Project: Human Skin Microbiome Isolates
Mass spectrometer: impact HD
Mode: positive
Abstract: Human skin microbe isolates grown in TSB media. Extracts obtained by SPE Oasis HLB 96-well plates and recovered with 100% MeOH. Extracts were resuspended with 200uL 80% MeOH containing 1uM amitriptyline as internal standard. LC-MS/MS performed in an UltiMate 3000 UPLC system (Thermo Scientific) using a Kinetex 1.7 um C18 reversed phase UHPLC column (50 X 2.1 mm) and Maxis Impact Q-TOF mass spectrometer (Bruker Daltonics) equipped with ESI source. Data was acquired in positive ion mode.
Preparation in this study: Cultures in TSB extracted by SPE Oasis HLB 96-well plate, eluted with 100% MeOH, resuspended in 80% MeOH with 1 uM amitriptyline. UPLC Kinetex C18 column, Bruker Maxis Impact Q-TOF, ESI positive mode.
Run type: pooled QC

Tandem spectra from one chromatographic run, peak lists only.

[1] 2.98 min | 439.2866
229.1378  100.0%
183.1286  79.2%
211.1253  28.2%
70.0301  21.7%
230.1402  16.6%
326.1969  8.4%
212.1275  8.2%
110.0411  8.2%
184.1301  6.8%
130.9729  6.7%
129.0762  6.5%
86.0638  6.4%
272.1220  5.3%
98.0285  4.9%

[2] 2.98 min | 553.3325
229.1380  100.0%
326.1965  88.6%
327.1985  31.5%
200.1212  31.1%
230.1408  16.3%
155.0943  10.6%
70.0297  10.4%
126.0278  9.7%
228.1158  9.4%
171.0519  9.0%
195.0922  8.8%
86.0635  6.8%
360.1793  6.5%
129.0761  6.5%

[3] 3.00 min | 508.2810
136.0499  100.0%
244.1499  87.9%
337.2137  80.9%
229.1369  74.9%
217.1159  65.1%
365.2088  49.8%
155.0577  47.2%
183.1285  40.8%
233.1115  35.9%
261.1088  34.4%
70.0298  33.5%
120.0523  24.3%
252.1186  23.1%
226.1378  22.9%

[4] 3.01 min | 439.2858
229.1375  100.0%
183.1282  94.8%
211.1253  54.7%
70.0296  36.1%
86.0632  14.5%
230.1388  14.0%
116.0423  13.0%
184.1316  12.4%
212.1280  12.1%
326.1944  11.8%
129.0742  8.3%
98.0292  6.0%
324.2130  5.2%
148.9889  4.8%

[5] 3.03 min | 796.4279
520.2742  100.0%
339.1926  60.6%
292.1166  54.5%
310.1273  47.0%
183.1288  41.9%
521.2773  34.4%
293.1039  34.3%
211.1260  28.6%
171.0527  19.2%
277.1407  17.9%
155.0569  15.5%
340.1962  14.7%
70.0291  14.6%
249.1440  12.7%

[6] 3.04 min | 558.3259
263.1247  100.0%
360.1826  91.9%
361.1867  22.0%
264.1277  18.0%
171.1272  8.5%
70.0304  5.5%
195.0928  4.9%
129.0742  4.6%
126.0273  4.2%
167.0945  4.2%

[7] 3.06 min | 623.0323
540.0037  100.0%
623.0309  87.2%
477.9854  40.4%
558.0153  33.5%
475.9895  26.0%
393.9633  25.1%
455.9825  20.2%
413.9709  14.9%
331.9438  13.9%
415.9662  13.9%
541.0063  10.7%
351.9514  9.4%
289.9302  7.3%
457.9789  6.5%

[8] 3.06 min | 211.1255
138.1020  100.0%
154.0511  74.2%
211.1256  68.8%
98.0293  46.1%
70.0300  41.5%
183.1277  39.6%
114.0635  31.7%
122.9963  16.0%
86.0637  15.5%
155.1305  12.3%
153.0423  11.5%
127.0577  10.1%
166.1009  7.9%
72.0105  6.7%

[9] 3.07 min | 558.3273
263.1243  100.0%
360.1818  88.5%
361.1845  23.2%
264.1279  18.7%
70.0299  9.4%
171.1268  7.6%
195.0928  7.2%
126.0268  6.4%
199.1250  4.8%

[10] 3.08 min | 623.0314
540.0037  100.0%
623.0316  83.1%
477.9849  40.2%
558.0146  35.5%
475.9889  24.8%
393.9631  24.1%
455.9824  21.5%
413.9703  16.6%
415.9659  15.5%
331.9436  13.3%
351.9507  9.6%
289.9302  9.3%
541.0048  9.0%
457.9777  6.4%

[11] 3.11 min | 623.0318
540.0038  100.0%
623.0309  79.3%
477.9855  39.0%
558.0146  34.9%
393.9631  26.2%
475.9894  23.4%
455.9822  20.0%
413.9704  16.2%
415.9659  13.7%
331.9440  13.1%
351.9500  9.5%
289.9310  9.0%
541.0060  8.9%
457.9793  6.0%

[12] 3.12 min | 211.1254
154.0492  100.0%
211.1259  90.6%
70.0299  71.2%
98.0287  70.1%
138.1018  69.4%
183.1284  30.6%
114.0622  29.8%
86.0636  20.7%
72.0097  17.2%
155.1303  15.7%
122.9956  15.6%
194.0982  14.5%
153.0421  12.4%
130.9767  11.8%

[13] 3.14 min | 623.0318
540.0034  100.0%
623.0310  79.1%
477.9854  39.0%
558.0148  33.6%
393.9634  25.5%
475.9884  25.4%
455.9818  20.4%
413.9701  15.5%
415.9656  15.2%
331.9439  15.0%
351.9503  12.1%
541.0065  10.1%
289.9305  9.2%
457.9779  6.3%

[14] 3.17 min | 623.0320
540.0037  100.0%
623.0317  82.5%
477.9849  38.0%
558.0143  35.0%
393.9638  26.1%
475.9896  23.6%
455.9826  21.3%
415.9656  15.9%
413.9702  15.8%
331.9437  13.5%
351.9504  9.4%
541.0056  7.9%
289.9308  7.7%
457.9787  7.0%

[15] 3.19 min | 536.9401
263.1246  100.0%
129.0754  34.2%
70.0299  29.5%
169.1110  28.4%
226.1376  28.1%
84.0476  21.4%
136.0501  15.8%
120.0530  15.6%
264.1274  15.4%
217.1158  14.7%
389.1775  13.4%
245.1125  12.5%
240.1172  12.3%
326.1593  11.3%

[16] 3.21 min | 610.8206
263.1235  100.0%
217.1152  53.5%
129.0751  24.4%
226.1381  21.9%
264.1278  20.1%
171.0537  17.5%
245.1136  17.5%
120.0543  14.8%
86.0274  14.5%
70.0296  13.4%
127.0583  13.2%
389.2097  12.8%
155.0581  12.6%
169.1102  12.4%

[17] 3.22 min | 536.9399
263.1241  100.0%
70.0302  42.2%
226.1386  41.4%
129.0763  34.6%
169.1106  34.0%
217.1149  27.6%
136.0490  22.5%
120.0538  21.3%
326.1591  20.1%
84.0486  19.9%
197.1069  18.2%
245.1114  17.9%
389.1769  17.8%
264.1273  16.2%

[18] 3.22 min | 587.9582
263.1244  100.0%
70.0293  32.1%
129.0767  28.7%
169.1102  21.6%
558.0109  19.5%
110.0420  16.9%
586.0488  15.9%
209.0721  14.9%
127.0597  13.4%
266.1443  13.1%
166.0633  12.4%
264.1252  12.3%
136.0507  11.8%
120.0543  11.4%

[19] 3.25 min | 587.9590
263.1238  100.0%
110.0419  29.0%
558.0157  26.6%
70.0305  20.9%
115.0580  18.1%
155.0573  16.2%
586.0472  14.1%
226.1362  13.4%
264.1268  12.8%
326.1635  12.7%
129.0768  12.1%
169.1122  11.8%
171.0557  11.7%
120.0534  10.9%

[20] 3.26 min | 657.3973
360.1845  100.0%
263.1252  55.2%
361.1812  32.3%
171.0541  27.9%
127.0593  26.6%
155.0590  23.3%
129.0755  18.3%
143.0574  16.5%
120.0549  15.9%
70.0295  15.5%
115.0570  14.7%
199.1253  13.8%
169.1113  13.5%
264.1264  13.5%

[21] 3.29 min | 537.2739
263.1234  100.0%
129.0753  69.1%
226.1368  60.4%
169.1117  48.6%
110.0414  33.9%
120.0518  33.7%
116.0428  26.8%
136.0488  25.2%
171.0538  23.7%
240.1208  22.5%
217.1145  21.7%
181.0776  21.6%
197.1093  20.0%
70.0291  18.9%

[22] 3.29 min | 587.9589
263.1246  100.0%
70.0298  40.2%
558.0135  34.8%
586.0437  31.7%
129.0753  28.2%
226.1379  25.6%
127.0591  21.2%
110.0418  20.8%
169.1119  19.4%
197.1092  19.1%
264.1258  19.1%
120.0531  18.9%
155.0594  17.4%
171.0552  15.5%

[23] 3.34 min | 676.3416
263.1252  100.0%
70.0299  23.0%
264.1277  21.2%
120.0532  20.0%
129.0753  18.2%
86.0632  18.0%
171.0547  17.7%
155.0557  16.1%
217.1145  16.1%
169.1114  15.2%
189.0659  14.8%
376.1602  14.2%
127.0595  12.2%
676.3357  12.1%

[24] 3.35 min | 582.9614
263.1248  100.0%
169.1115  29.4%
110.0416  23.7%
264.1266  23.0%
226.1382  21.5%
70.0291  20.7%
129.0761  17.3%
266.1467  16.9%
120.0530  14.0%
326.1634  13.5%
558.0137  13.0%
166.0647  12.8%
84.0488  12.6%
171.0547  12.4%

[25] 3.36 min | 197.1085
154.0492  100.0%
124.0846  60.0%
70.0300  51.6%
98.0288  44.3%
197.1081  36.2%
169.1108  34.0%
153.0421  24.7%
72.0460  18.3%
141.1127  15.1%
124.9928  12.9%
100.0445  11.8%
98.9454  10.0%
132.9334  8.4%
126.0527  7.9%

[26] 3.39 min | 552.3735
229.1380  100.0%
211.1254  47.0%
183.1274  34.7%
230.1417  16.8%
70.0296  16.3%
324.2155  10.5%
552.3795  8.8%
129.0747  8.5%
212.1293  6.1%
184.1311  5.8%
155.0587  5.3%
171.0541  5.2%
120.0541  5.1%
86.0280  5.0%

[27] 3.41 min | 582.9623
263.1243  100.0%
110.0415  37.1%
129.0748  36.3%
70.0296  33.5%
245.1121  26.9%
169.1121  26.7%
226.1376  25.4%
217.1128  24.9%
264.1267  24.6%
171.0548  24.0%
342.2283  23.9%
558.0145  18.9%
183.1297  18.6%
211.1263  17.8%

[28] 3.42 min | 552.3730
229.1374  100.0%
211.1259  50.1%
70.0297  40.4%
183.1290  32.3%
129.0751  20.6%
120.0525  18.8%
86.0630  17.6%
127.0600  16.2%
130.9737  15.5%
110.0433  13.7%
171.0532  13.5%
148.9875  13.2%
230.1392  12.8%
143.0554  10.4%

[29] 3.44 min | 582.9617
263.1240  100.0%
70.0290  26.2%
226.1378  23.5%
129.0758  20.4%
110.0428  20.2%
558.0186  17.5%
326.1593  17.1%
169.1112  16.1%
217.1151  15.2%
264.1293  13.7%
197.1086  12.0%
84.0467  11.8%
120.0526  11.2%
171.0545  10.9%

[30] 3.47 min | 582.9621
263.1239  100.0%
129.0756  25.8%
226.1376  22.9%
110.0411  20.2%
264.1280  19.0%
169.1116  18.8%
558.0128  18.5%
120.0532  15.7%
70.0295  14.6%
155.0582  14.6%
197.1085  13.2%
217.1180  12.5%
86.0274  12.4%
266.1464  11.6%

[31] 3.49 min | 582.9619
263.1245  100.0%
110.0426  46.2%
70.0298  37.1%
169.1112  37.0%
129.0757  36.7%
226.1387  29.3%
197.1069  26.2%
120.0518  24.3%
558.0163  24.3%
84.0467  23.2%
264.1270  21.1%
115.0581  19.6%
127.0596  18.4%
526.2438  14.0%

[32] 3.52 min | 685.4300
211.1251  100.0%
183.1282  83.3%
245.1119  58.7%
441.3008  43.3%
217.1150  36.1%
324.2166  31.6%
231.1528  28.4%
342.1714  22.7%
685.4273  21.5%
171.0543  19.4%
455.2584  17.7%
86.0635  15.9%
155.0579  14.2%
70.0299  13.4%

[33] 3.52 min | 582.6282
263.1245  100.0%
70.0303  27.2%
129.0751  25.4%
110.0428  24.8%
264.1270  24.3%
226.1387  20.5%
197.1092  17.4%
169.1108  17.2%
171.0530  16.9%
155.0568  14.2%
127.0591  13.6%
558.0143  12.5%
84.0475  12.4%
166.0649  11.7%

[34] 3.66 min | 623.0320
540.0039  100.0%
623.0312  86.6%
477.9857  41.8%
558.0156  34.2%
393.9633  25.0%
475.9886  24.4%
455.9825  20.9%
413.9701  15.5%
415.9658  14.0%
331.9436  13.9%
541.0063  9.3%
351.9502  8.9%
289.9312  7.5%
457.9789  6.5%

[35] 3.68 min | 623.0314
540.0034  100.0%
623.0314  82.2%
477.9845  39.7%
558.0144  32.9%
475.9896  24.3%
393.9630  23.8%
455.9819  20.9%
413.9695  16.7%
415.9661  14.4%
331.9429  14.4%
351.9502  10.4%
541.0067  8.5%
289.9303  7.9%
457.9785  7.2%

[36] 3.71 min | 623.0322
540.0035  100.0%
623.0316  77.3%
477.9853  39.2%
558.0146  35.0%
393.9632  25.8%
475.9893  25.3%
455.9821  21.1%
413.9703  16.7%
415.9655  14.9%
331.9435  14.0%
351.9513  9.9%
541.0062  9.5%
289.9309  7.6%
457.9781  7.1%

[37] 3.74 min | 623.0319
540.0037  100.0%
623.0316  84.7%
477.9849  41.0%
558.0148  33.3%
393.9636  26.0%
475.9891  23.1%
455.9822  20.0%
413.9700  16.2%
415.9662  14.2%
331.9434  13.3%
351.9508  9.7%
541.0067  9.2%
289.9307  7.4%
457.9792  7.3%

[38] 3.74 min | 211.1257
154.0498  100.0%
98.0290  66.0%
211.1262  64.8%
138.1013  63.1%
70.0297  50.3%
114.0631  38.5%
183.1282  38.3%
86.0636  23.6%
155.1299  19.0%
153.0415  13.0%
155.0543  11.9%
110.0310  11.8%
166.0997  11.8%
194.0969  11.0%

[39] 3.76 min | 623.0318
540.0040  100.0%
623.0314  85.6%
477.9855  41.2%
558.0152  32.4%
393.9633  25.9%
475.9898  25.0%
455.9823  20.3%
415.9663  15.7%
413.9698  15.0%
331.9435  13.0%
351.9513  9.2%
541.0063  8.9%
289.9303  8.0%
457.9779  5.9%

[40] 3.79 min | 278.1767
191.0652  100.0%
233.1155  86.2%
218.0910  62.7%
117.0414  60.2%
205.0818  53.0%
105.0399  49.5%
91.0225  44.5%
278.1768  42.7%
155.0618  41.1%
179.0630  38.2%
204.0735  34.5%
203.0664  33.8%
178.0562  30.4%
192.0706  24.1%

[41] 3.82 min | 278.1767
191.0652  100.0%
218.0908  69.2%
233.1154  66.3%
117.0415  64.3%
105.0400  55.1%
205.0817  51.9%
91.0223  50.4%
155.0616  37.4%
179.0636  37.2%
204.0734  36.5%
203.0662  35.8%
178.0564  31.5%
278.1761  26.6%
192.0706  26.1%

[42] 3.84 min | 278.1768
191.0652  100.0%
218.0909  64.7%
233.1155  61.8%
117.0416  59.4%
205.0817  53.2%
105.0400  52.6%
91.0223  45.8%
155.0615  38.0%
179.0636  33.4%
203.0664  32.8%
278.1762  30.9%
204.0737  30.2%
178.0564  29.9%
192.0707  23.7%

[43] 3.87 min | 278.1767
191.0652  100.0%
117.0414  70.3%
218.0909  70.2%
233.1155  68.6%
205.0825  58.7%
105.0398  55.8%
91.0221  51.2%
179.0632  40.0%
204.0736  38.9%
155.0617  38.1%
203.0661  36.2%
178.0560  32.2%
192.0710  27.8%
278.1769  26.6%

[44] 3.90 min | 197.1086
154.0496  100.0%
98.0288  62.8%
197.1083  41.2%
70.0298  40.2%
124.0843  31.6%
153.0422  26.0%
169.1115  23.2%
72.0465  16.7%
100.0448  15.5%
141.1126  14.2%
124.9913  10.5%
130.9736  9.0%
155.0562  6.9%
132.9310  6.8%

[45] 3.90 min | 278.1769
191.0654  100.0%
117.0406  90.1%
205.0834  74.2%
105.0400  69.4%
233.1145  64.4%
218.0914  61.0%
91.0219  59.8%
155.0611  59.8%
179.0623  51.7%
192.0695  46.8%
204.0735  45.3%
278.1753  44.9%
178.0561  40.7%
203.0662  40.6%

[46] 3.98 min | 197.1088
154.0499  100.0%
124.0849  62.6%
98.0292  61.0%
70.0296  54.8%
197.1078  43.5%
169.1110  31.2%
72.0454  21.8%
153.0422  19.3%
141.1123  16.6%
124.9921  10.5%
155.0539  10.3%
98.9448  8.3%
126.0149  7.8%
100.0458  7.8%

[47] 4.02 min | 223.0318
208.9930  100.0%
190.9811  76.4%
207.0135  74.7%
210.9894  14.7%
209.9933  12.7%
191.9811  10.9%
196.9552  7.7%
73.0115  6.2%
169.0148  5.4%
151.0000  5.3%
208.0119  5.2%
192.9754  4.8%
189.0026  4.1%

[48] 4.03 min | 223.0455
208.9925  100.0%
190.9810  64.6%
207.0136  58.5%
209.9937  12.6%
169.0124  11.7%
210.9907  11.5%
191.9818  7.7%
73.0120  7.1%
151.0004  7.0%
196.9549  6.8%
192.9785  5.1%
208.0144  4.7%
91.0255  4.2%

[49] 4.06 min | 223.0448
208.9925  100.0%
190.9808  65.2%
207.0131  63.8%
209.9935  13.2%
169.0124  12.5%
210.9928  10.6%
151.0002  9.9%
191.9823  9.6%
73.0116  6.2%
196.9554  5.7%
214.9682  5.4%
130.9741  5.1%
208.0131  5.0%
192.9783  4.1%

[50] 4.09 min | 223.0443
208.9929  100.0%
190.9807  60.7%
207.0137  58.7%
169.0132  14.8%
130.9740  11.4%
191.9822  10.8%
209.9928  10.6%
148.9874  6.9%
208.0142  6.9%
210.9905  6.6%
214.9669  6.3%
150.9996  6.2%
195.0811  6.1%
109.0332  5.8%

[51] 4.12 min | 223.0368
208.9923  100.0%
207.0134  73.5%
190.9793  37.1%
209.9941  15.5%
148.9880  14.6%
130.9758  13.9%
177.0672  10.0%
191.9779  9.1%
210.9878  7.8%
169.0143  7.7%
149.0746  7.4%
112.9612  7.2%
192.9822  6.7%
98.9448  6.5%

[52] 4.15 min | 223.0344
208.9941  100.0%
207.0130  76.5%
190.9799  71.4%
130.9749  30.8%
98.9450  24.3%
148.9872  20.0%
195.0812  18.8%
150.9988  16.0%
169.0138  14.2%
208.0125  12.8%
210.9874  10.3%
196.9541  10.1%
210.1065  10.0%
112.9612  8.1%

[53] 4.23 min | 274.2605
274.2603  100.0%
256.2472  23.1%
106.0565  11.7%
88.0425  7.8%
102.0600  6.6%
191.0649  4.9%
130.9728  4.0%
91.0220  2.0%
148.9897  2.0%
257.2523  1.9%

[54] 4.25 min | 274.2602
274.2596  100.0%
256.2475  25.4%
88.0431  19.7%
106.0550  9.7%
148.9888  9.7%
230.2319  9.6%
257.2491  8.6%
130.9744  6.1%
191.0642  5.3%
91.0226  5.0%
70.0297  4.5%
150.9521  4.2%
254.2359  4.2%
98.9424  4.1%

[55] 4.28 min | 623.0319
540.0037  100.0%
623.0314  78.4%
477.9854  40.1%
558.0146  33.8%
475.9897  23.6%
393.9641  23.1%
455.9835  22.4%
331.9432  15.5%
413.9710  15.1%
415.9663  14.4%
541.0059  9.2%
351.9512  8.9%
289.9312  8.3%
457.9788  7.7%

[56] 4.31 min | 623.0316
540.0037  100.0%
623.0316  81.0%
477.9853  38.6%
558.0149  32.4%
475.9895  23.9%
393.9634  23.0%
455.9831  19.2%
413.9706  14.4%
415.9653  13.9%
331.9434  12.4%
541.0058  9.6%
351.9508  9.3%
289.9307  6.5%
457.9780  6.2%

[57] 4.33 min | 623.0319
540.0037  100.0%
623.0312  83.3%
477.9842  40.0%
558.0149  35.2%
475.9897  25.5%
393.9631  24.1%
455.9823  20.6%
413.9700  17.0%
415.9656  12.9%
331.9430  12.0%
351.9504  9.6%
541.0066  9.5%
289.9296  8.3%
457.9774  6.4%

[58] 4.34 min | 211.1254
154.0495  100.0%
211.1251  95.3%
138.1018  84.5%
70.0296  71.8%
98.0285  67.2%
114.0620  54.0%
183.1278  36.3%
86.0634  29.0%
127.0579  18.7%
155.1305  12.7%
148.9868  11.6%
153.0439  11.5%
166.0997  9.6%
92.9876  9.1%

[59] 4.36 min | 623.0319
540.0037  100.0%
623.0315  78.7%
477.9847  38.4%
558.0145  33.9%
393.9634  24.6%
475.9897  23.2%
455.9827  21.0%
413.9704  15.9%
415.9659  14.5%
331.9436  13.9%
351.9504  8.9%
289.9303  8.7%
541.0056  8.0%
457.9785  6.6%

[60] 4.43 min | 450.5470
130.9745  100.0%
205.0197  84.9%
187.0067  70.7%
148.9881  57.0%
210.1703  24.6%
223.0333  22.4%
129.0761  21.5%
112.9609  21.1%
167.0008  20.6%
84.0463  18.8%
171.0395  18.4%
227.1912  14.0%
191.0035  12.6%
393.9675  12.6%
